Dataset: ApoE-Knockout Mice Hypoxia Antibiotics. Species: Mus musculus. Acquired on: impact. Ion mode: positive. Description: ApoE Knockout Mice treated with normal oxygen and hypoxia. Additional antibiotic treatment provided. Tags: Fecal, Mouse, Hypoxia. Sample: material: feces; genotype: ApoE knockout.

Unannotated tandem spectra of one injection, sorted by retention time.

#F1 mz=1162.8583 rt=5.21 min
dominant, over 20%:
146.9827 / 599.5016 / 723.4949 / 782.5650 / 783.5681
intermediate, 5 to 20%:
147.9846 / 184.0745 / 577.5095 / 600.5073 / 724.5005 / 725.4915 / 784.5742
minor, up to 5%:
86.0977 / 832.5965

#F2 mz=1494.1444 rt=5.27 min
dominant, over 20%:
184.0744
intermediate, 5 to 20%:
146.9878 / 734.5746 / 735.5753 / 760.5870 / 761.5842 / 762.5928 / 782.5690 / 1494.1270
minor, up to 5%:
86.0954 / 185.0694 / 198.0912 / 204.0882 / 756.5264

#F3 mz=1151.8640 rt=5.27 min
dominant, over 20%:
184.0734 / 723.4948 / 782.5688 / 783.5688
intermediate, 5 to 20%:
146.9845 / 198.0935 / 577.5221 / 599.5012 / 698.4904 / 756.5450 / 757.5391 / 760.5847 / 761.5923 / 784.5614

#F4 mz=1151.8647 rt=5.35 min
dominant, over 20%:
146.9821 / 184.0740 / 723.4949 / 782.5675 / 783.5690
intermediate, 5 to 20%:
86.0982 / 185.0794 / 577.5222 / 599.5036 / 756.5443 / 760.5797 / 761.5891 / 784.5623 / 945.1467

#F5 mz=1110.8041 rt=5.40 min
dominant, over 20%:
146.9822 / 723.4896 / 782.5641 / 783.5697
intermediate, 5 to 20%:
577.5149 / 599.5035 / 600.4990 / 724.4965 / 784.5674
minor, up to 5%:
86.0980 / 164.9913 / 578.5216 / 723.3925 / 725.5005

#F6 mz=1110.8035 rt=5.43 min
dominant, over 20%:
146.9827 / 599.5015 / 723.4917 / 782.5656 / 783.5680
intermediate, 5 to 20%:
164.9958 / 577.5202 / 578.5217 / 600.5073 / 724.4953 / 784.5691
minor, up to 5%:
184.0719 / 725.4869 / 785.5620

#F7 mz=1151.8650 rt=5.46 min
dominant, over 20%:
184.0733 / 723.4937 / 760.5845 / 782.5638 / 783.5699
intermediate, 5 to 20%:
146.9845 / 185.0797 / 198.0887 / 599.5034 / 724.4924 / 756.5526 / 757.5476 / 761.5906 / 784.5746

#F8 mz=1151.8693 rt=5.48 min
dominant, over 20%:
184.0741 / 723.4948 / 782.5662 / 783.5685
intermediate, 5 to 20%:
146.9827 / 185.0757 / 198.0877 / 599.5010 / 697.4702 / 724.4953 / 756.5541 / 760.5885 / 761.6002 / 782.4794

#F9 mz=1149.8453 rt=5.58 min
dominant, over 20%:
146.9828 / 184.0744 / 723.4876 / 724.4921 / 756.5484 / 782.5649 / 783.5690
intermediate, 5 to 20%:
185.0761 / 577.5148 / 599.5006 / 600.5018 / 760.5828 / 761.5847 / 784.5724

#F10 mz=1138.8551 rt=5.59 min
dominant, over 20%:
184.0730 / 723.4937 / 782.5695 / 783.5679
intermediate, 5 to 20%:
146.9809 / 573.4786 / 599.5071 / 698.4671 / 734.5626 / 756.5546 / 757.5559 / 760.5885 / 761.5825 / 784.5668

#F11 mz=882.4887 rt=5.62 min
dominant, over 20%:
305.9810 / 882.4943
intermediate, 5 to 20%:
104.1082 / 303.9849 / 305.9228 / 306.9828
minor, up to 5%:
102.0887 / 105.1087 / 267.9998 / 283.9948 / 304.9944 / 320.2139 / 405.2016 / 723.4932

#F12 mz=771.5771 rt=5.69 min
dominant, over 20%:
184.0741
intermediate, 5 to 20%:
146.9825 / 185.0789 / 599.5010
minor, up to 5%:
86.0964 / 125.0003 / 164.9917 / 577.5184 / 600.5026 / 723.4921 / 760.5778 / 761.5901

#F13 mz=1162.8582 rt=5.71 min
dominant, over 20%:
146.9815 / 184.0746 / 599.5028 / 723.4933 / 724.4889 / 782.5657 / 783.5649
intermediate, 5 to 20%:
577.5200 / 600.5021 / 760.5956 / 784.5635 / 785.5622 / 811.5964
minor, up to 5%:
467.2474

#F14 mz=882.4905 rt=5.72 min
dominant, over 20%:
305.9810 / 306.9825 / 882.4877
intermediate, 5 to 20%:
104.1068 / 111.1190 / 163.1148 / 283.9951 / 303.9879 / 307.9861 / 314.2822 / 532.6868 / 577.5027 / 578.5211 / 624.8295

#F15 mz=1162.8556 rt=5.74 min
dominant, over 20%:
146.9817 / 184.0743 / 599.4958 / 723.4927 / 782.5637 / 783.5672 / 784.5721
intermediate, 5 to 20%:
164.9934 / 577.5126 / 600.5054 / 724.4946 / 725.5056 / 782.4696 / 785.5803

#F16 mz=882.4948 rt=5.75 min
dominant, over 20%:
305.9799 / 882.4871
intermediate, 5 to 20%:
104.1058 / 146.9776 / 168.0629 / 284.0025 / 306.9825 / 504.3487 / 578.5290 / 579.5402 / 599.5026 / 756.5523 / 782.5787
minor, up to 5%:
105.1107

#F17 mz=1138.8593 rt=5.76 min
dominant, over 20%:
184.0738 / 723.4927 / 782.5616 / 783.5651
intermediate, 5 to 20%:
146.9821 / 185.0749 / 599.4952 / 699.4927 / 724.4953 / 734.5643 / 756.5511 / 757.5585 / 760.5799 / 784.5817

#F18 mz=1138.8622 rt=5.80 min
dominant, over 20%:
184.0739 / 782.5662
intermediate, 5 to 20%:
146.9795 / 185.0781 / 577.5198 / 599.5007 / 723.4894 / 724.4956 / 734.5710 / 756.5528 / 757.5540 / 760.5858 / 761.5900 / 783.5730

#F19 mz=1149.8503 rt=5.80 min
dominant, over 20%:
146.9823 / 184.0745 / 760.5866 / 782.5634 / 783.5740
intermediate, 5 to 20%:
164.9936 / 599.5004 / 697.4685 / 723.4943 / 724.4931 / 756.5519 / 757.5477 / 761.5924 / 784.5731

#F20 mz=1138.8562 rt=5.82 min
dominant, over 20%:
146.9822 / 184.0741 / 760.5806 / 782.5611
intermediate, 5 to 20%:
185.0806 / 198.0934 / 599.5003 / 697.4806 / 723.4882 / 724.4896 / 756.5520 / 757.5526 / 783.5699 / 784.5596

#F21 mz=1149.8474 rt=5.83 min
dominant, over 20%:
146.9823 / 184.0747 / 760.5861 / 782.5651 / 783.5698
intermediate, 5 to 20%:
185.0771 / 599.5023 / 600.5085 / 723.4868 / 724.4858 / 756.5498 / 757.5449 / 761.5846 / 784.5642

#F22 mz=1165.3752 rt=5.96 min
dominant, over 20%:
146.9820 / 184.0736 / 599.5024 / 723.4922 / 724.4998 / 782.5659 / 783.5685
intermediate, 5 to 20%:
185.0744 / 577.5158 / 600.5040 / 760.5900 / 784.5718 / 786.5938 / 808.5795

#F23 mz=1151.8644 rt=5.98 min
dominant, over 20%:
146.9832 / 184.0741 / 760.5836 / 782.5653 / 783.5687
intermediate, 5 to 20%:
185.0768 / 599.4997 / 723.4945 / 724.5008 / 756.5496 / 761.5823 / 784.5618
minor, up to 5%:
697.4782 / 725.5014

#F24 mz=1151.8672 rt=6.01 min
dominant, over 20%:
184.0741 / 760.5833 / 782.5668
intermediate, 5 to 20%:
86.0975 / 146.9841 / 599.5006 / 600.5061 / 723.4907 / 724.4937 / 756.5508 / 761.5845 / 783.5668 / 784.5771
minor, up to 5%:
185.0759

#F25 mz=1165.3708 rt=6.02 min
dominant, over 20%:
146.9823 / 184.0732 / 599.5020 / 723.4959 / 782.5652 / 783.5681
intermediate, 5 to 20%:
86.0985 / 164.9906 / 577.5182 / 600.5061 / 724.5013 / 760.5860 / 761.5873 / 784.5717

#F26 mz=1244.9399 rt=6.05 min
dominant, over 20%:
146.9815 / 599.5046 / 723.4871 / 782.5662 / 783.5696
intermediate, 5 to 20%:
184.0740 / 468.2558 / 577.5241 / 578.5251 / 600.5047 / 601.4951 / 724.4983 / 784.5698
minor, up to 5%:
599.1453

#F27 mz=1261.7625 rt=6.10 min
dominant, over 20%:
186.0755 / 204.0875 / 366.1383 / 367.1449
intermediate, 5 to 20%:
138.0536 / 144.0658 / 146.9791 / 168.0677 / 184.0741 / 573.5305 / 723.4967 / 782.4723 / 782.5607 / 783.5588

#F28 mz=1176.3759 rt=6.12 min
dominant, over 20%:
146.9830 / 184.0749 / 599.4915 / 723.4890 / 782.5643 / 783.5656 / 784.5707 / 808.5786
intermediate, 5 to 20%:
750.5449 / 760.5650 / 760.5820 / 809.5877 / 810.6112 / 811.6003

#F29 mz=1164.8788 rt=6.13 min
dominant, over 20%:
146.9815 / 184.0741 / 723.4923 / 724.4958 / 782.5682 / 783.5689 / 784.5720
intermediate, 5 to 20%:
198.0902 / 577.5192 / 599.5004 / 600.4995 / 625.5143 / 725.5001 / 808.5776

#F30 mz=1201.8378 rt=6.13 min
dominant, over 20%:
184.0741 / 782.5656 / 783.5735
intermediate, 5 to 20%:
185.0773 / 305.9774 / 573.4801 / 599.5054 / 600.5090 / 601.5117 / 723.4977 / 756.5494 / 760.5903 / 761.5881 / 784.5677

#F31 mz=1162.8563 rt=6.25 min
dominant, over 20%:
146.9832 / 184.0737 / 599.4972 / 723.4935 / 782.5667 / 783.5683
intermediate, 5 to 20%:
577.5199 / 600.5034 / 724.4943 / 725.4996 / 760.5847 / 761.5843 / 782.4531 / 784.5720

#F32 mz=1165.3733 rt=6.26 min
dominant, over 20%:
146.9831 / 184.0745 / 723.4911 / 782.5654 / 783.5693
intermediate, 5 to 20%:
164.9929 / 577.5119 / 578.5225 / 599.4995 / 600.5027 / 724.4964 / 760.5828 / 761.5823 / 784.5742

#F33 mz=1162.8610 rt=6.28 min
dominant, over 20%:
146.9824 / 184.0747 / 599.4998 / 723.4902 / 782.5643 / 783.5682
intermediate, 5 to 20%:
577.5239 / 600.5043 / 724.4928 / 760.5819 / 784.5755 / 786.6049 / 808.5779 / 809.5861

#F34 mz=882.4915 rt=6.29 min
dominant, over 20%:
305.9818 / 306.9795 / 882.4879
intermediate, 5 to 20%:
93.0717 / 246.9096 / 303.9854 / 307.9799 / 322.0123 / 578.5260 / 782.5654 / 880.4944
minor, up to 5%:
184.0390 / 235.1630 / 265.2208

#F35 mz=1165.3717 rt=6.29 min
dominant, over 20%:
146.9828 / 184.0743 / 599.5063 / 723.4902 / 782.5634 / 783.5711
intermediate, 5 to 20%:
185.0748 / 577.5195 / 578.5187 / 600.5035 / 724.4921 / 760.5982 / 784.5724 / 809.5873

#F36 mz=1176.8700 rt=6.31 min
dominant, over 20%:
146.9823 / 184.0745 / 599.4965 / 625.5142 / 723.4905 / 782.5632 / 783.5690 / 809.5686
intermediate, 5 to 20%:
724.4976 / 725.4955 / 760.5909 / 784.5773 / 808.5777 / 810.5953

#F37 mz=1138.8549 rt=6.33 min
dominant, over 20%:
184.0745
intermediate, 5 to 20%:
124.9992 / 146.9838 / 185.0783 / 577.5232 / 599.5055 / 723.4944 / 756.5532 / 757.5535 / 760.5850 / 782.5674 / 783.5665
minor, up to 5%:
734.5757 / 761.5837

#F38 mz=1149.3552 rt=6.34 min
dominant, over 20%:
184.0743 / 760.5857 / 782.5645 / 783.5692
intermediate, 5 to 20%:
146.9831 / 185.0759 / 599.4997 / 723.4941 / 724.4960 / 756.5505 / 761.5864 / 762.5967
minor, up to 5%:
577.5224 / 784.5729

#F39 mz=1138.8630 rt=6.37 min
dominant, over 20%:
184.0734 / 760.5840 / 782.5659
intermediate, 5 to 20%:
146.9863 / 185.0744 / 198.0920 / 697.4695 / 723.4874 / 725.5040 / 734.5609 / 756.5457 / 761.5909 / 783.5762 / 784.5866

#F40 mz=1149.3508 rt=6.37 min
dominant, over 20%:
184.0738 / 760.5866 / 782.5667 / 783.5663
intermediate, 5 to 20%:
146.9818 / 577.5216 / 599.5042 / 600.5116 / 723.4960 / 724.5031 / 756.5440 / 757.5498 / 761.5829 / 784.5743

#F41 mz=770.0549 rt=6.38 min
dominant, over 20%:
184.0745
intermediate, 5 to 20%:
146.9827 / 599.4989
minor, up to 5%:
86.0996 / 125.0023 / 164.9932 / 185.0766 / 441.2415 / 577.5211 / 600.5038 / 723.4857 / 724.4960 / 760.5867

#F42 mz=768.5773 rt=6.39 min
dominant, over 20%:
184.0741
intermediate, 5 to 20%:
146.9820 / 185.0787 / 186.0784 / 577.5172 / 599.5029 / 723.4886 / 760.5829
minor, up to 5%:
164.9949 / 441.2332 / 578.5156 / 697.4812 / 756.5506 / 761.5859

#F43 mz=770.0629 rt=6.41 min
dominant, over 20%:
184.0743
intermediate, 5 to 20%:
146.9830 / 185.0769 / 599.5002 / 600.5050 / 723.4917
minor, up to 5%:
125.0014 / 164.9952 / 577.5165 / 578.5248 / 724.5049 / 760.5800 / 761.5955

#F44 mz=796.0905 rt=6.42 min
dominant, over 20%:
146.9818 / 184.0749
intermediate, 5 to 20%:
124.9989 / 164.9564 / 185.0791 / 577.5170 / 599.4992 / 613.5225 / 650.5351 / 723.4639 / 724.5015 / 749.5134 / 773.4919 / 782.5779

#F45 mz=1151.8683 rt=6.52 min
dominant, over 20%:
184.0744 / 782.5668
intermediate, 5 to 20%:
146.9822 / 185.0763 / 599.4981 / 723.4951 / 724.5013 / 756.5510 / 760.5833 / 761.5900 / 783.5679 / 784.5761
minor, up to 5%:
577.5197 / 600.5123

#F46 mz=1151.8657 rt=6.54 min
dominant, over 20%:
184.0744 / 760.5856 / 782.5654
intermediate, 5 to 20%:
146.9824 / 185.0783 / 599.5010 / 723.4948 / 724.4981 / 761.5861 / 783.5701 / 784.5681
minor, up to 5%:
600.5007 / 756.5464 / 783.4482

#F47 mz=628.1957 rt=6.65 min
dominant, over 20%:
167.0538 / 223.0636 / 225.0428 / 266.9989 / 281.0476 / 285.0108 / 299.0628 / 303.0212 / 355.0706 / 356.0710 / 359.0302 / 373.0828
intermediate, 5 to 20%:
224.0626 / 357.0699

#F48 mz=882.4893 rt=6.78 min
dominant, over 20%:
305.9805 / 306.9836 / 882.4906
intermediate, 5 to 20%:
104.1076 / 268.0072 / 283.9969 / 303.9820 / 305.9025 / 573.4857 / 577.5174
minor, up to 5%:
86.0992 / 578.5160 / 600.2189 / 753.1723

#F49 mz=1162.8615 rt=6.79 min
dominant, over 20%:
184.0754 / 599.4955 / 723.4908 / 782.5678 / 783.5731
intermediate, 5 to 20%:
146.9812 / 198.0860 / 577.5148 / 627.5174 / 724.4982 / 760.5898 / 761.5848 / 786.5858 / 808.5845

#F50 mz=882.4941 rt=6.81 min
dominant, over 20%:
305.9823 / 306.9856 / 882.4930
intermediate, 5 to 20%:
104.1080 / 184.0753 / 285.0018 / 290.9911 / 613.4836 / 723.4911
minor, up to 5%:
102.0933 / 123.1202 / 283.9994 / 600.2323 / 782.5544

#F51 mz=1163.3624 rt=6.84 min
dominant, over 20%:
146.9841 / 184.0746 / 599.4998 / 723.4922 / 782.5671 / 783.5714
intermediate, 5 to 20%:
185.0753 / 578.5251 / 600.4901 / 724.4994 / 760.5816 / 783.4827 / 784.5713 / 785.5733

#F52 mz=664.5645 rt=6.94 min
dominant, over 20%:
600.5651 / 664.5652
intermediate, 5 to 20%:
93.0370 / 101.0910 / 163.1503 / 264.2673 / 360.3219 / 439.2057 / 460.4006 / 495.2667 / 498.2787 / 552.3446 / 601.5700 / 662.6128

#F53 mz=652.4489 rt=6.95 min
dominant, over 20%:
218.1545 / 219.1595 / 435.2998 / 436.3015
intermediate, 5 to 20%:
264.2689 / 437.3065
minor, up to 5%:
111.0790 / 218.0579 / 237.2395 / 242.1552 / 250.2656 / 266.2984 / 310.3177 / 435.1495

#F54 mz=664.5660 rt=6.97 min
dominant, over 20%:
600.5651 / 601.5685 / 664.5676
intermediate, 5 to 20%:
136.0661 / 234.1472 / 250.2574 / 432.3820 / 439.1982 / 444.2647 / 445.2882 / 488.4480 / 495.2601 / 600.4790 / 602.6249

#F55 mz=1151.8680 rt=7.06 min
dominant, over 20%:
184.0743 / 782.5632 / 783.5667
intermediate, 5 to 20%:
146.9805 / 573.4980 / 599.4956 / 723.4919 / 724.4983 / 757.5595 / 760.5829 / 761.5847 / 762.5962
minor, up to 5%:
577.5145 / 697.4862

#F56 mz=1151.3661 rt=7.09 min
dominant, over 20%:
146.9821 / 184.0743 / 760.5792 / 782.5649 / 783.5672
intermediate, 5 to 20%:
185.0744 / 599.4931 / 600.4949 / 723.4839 / 724.4904 / 761.5819 / 762.5899 / 782.9217 / 784.5699

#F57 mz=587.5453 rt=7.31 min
dominant, over 20%:
587.5447
intermediate, 5 to 20%:
184.8993 / 235.0930 / 269.9378 / 488.9636 / 558.0282 / 581.7604 / 585.0696 / 585.5265
minor, up to 5%:
476.0078

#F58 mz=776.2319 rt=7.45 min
dominant, over 20%:
167.0557 / 223.0642 / 281.0509 / 285.0090 / 299.0613 / 355.0690 / 356.0694 / 357.0676 / 359.0270 / 360.0293 / 371.1008
intermediate, 5 to 20%:
184.0728 / 300.0627 / 341.0185

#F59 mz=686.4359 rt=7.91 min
dominant, over 20%:
117.0895 / 264.2694 / 270.2811 / 282.2820 / 284.2939 / 666.6387 / 686.4389
intermediate, 5 to 20%:
233.1730 / 265.2464 / 297.0513 / 300.2431 / 361.0309 / 418.0528 / 652.7049
